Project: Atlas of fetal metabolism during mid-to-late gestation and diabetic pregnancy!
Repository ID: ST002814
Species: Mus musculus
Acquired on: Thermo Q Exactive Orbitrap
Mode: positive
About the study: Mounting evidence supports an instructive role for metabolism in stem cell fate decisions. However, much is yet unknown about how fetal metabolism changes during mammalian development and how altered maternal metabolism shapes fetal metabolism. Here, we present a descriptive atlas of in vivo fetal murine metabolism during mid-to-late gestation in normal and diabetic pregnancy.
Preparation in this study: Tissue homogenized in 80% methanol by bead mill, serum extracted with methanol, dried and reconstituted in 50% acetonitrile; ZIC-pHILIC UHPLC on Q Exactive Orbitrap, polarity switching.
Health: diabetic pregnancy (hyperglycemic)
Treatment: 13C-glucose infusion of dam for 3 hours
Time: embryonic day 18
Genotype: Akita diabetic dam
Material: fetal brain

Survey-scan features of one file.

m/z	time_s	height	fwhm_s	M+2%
167.154	11	2.3e4	27	-
212.128	14	5.2e4	27	-
388.341	14	5.5e3	61	-
184.966	18	4.9e3	30	-
213.094	21	2.8e4	20	-
212.060	28	5.0e4	27	-
212.016	28	8.6e3	34	-
366.210	28	4.2e3	27	-
78.956	31	4.5e3	20	-
257.062	31	4.3e3	14	-
212.130	34	4.9e4	31	-
212.053	34	1.7e4	24	-
171.089	34	7.2e3	41	-
423.248	38	4.5e3	51	-
122.006	38	4.0e3	27	-
315.252	41	5.8e3	48	-
118.052	41	4.8e3	24	-
150.076	41	4.6e3	48	-
234.038	45	4.7e3	24	-
147.076	45	4.6e3	34	-
315.149	45	4.5e3	34	-
209.128	48	4.9e3	44	-
161.117	48	4.7e3	65	-
184.920	48	4.5e3	20	-
205.118	48	4.2e3	41	-
212.111	51	1.1e4	44	-
201.185	51	5.3e3	68	-
399.212	55	6.0e3	34	-
255.231	55	5.9e3	54	-
166.050	55	4.6e3	41	-
207.134	58	5.3e3	44	-
171.105	58	5.3e3	34	-
147.113	58	4.7e3	48	-
212.108	62	1.8e4	48	-
262.124	62	5.9e3	58	-
190.144	62	5.3e3	58	-
218.102	62	5.3e3	54	-
331.173	62	4.9e3	58	-
200.172	62	4.7e3	41	-
194.997	62	4.0e3	20	-
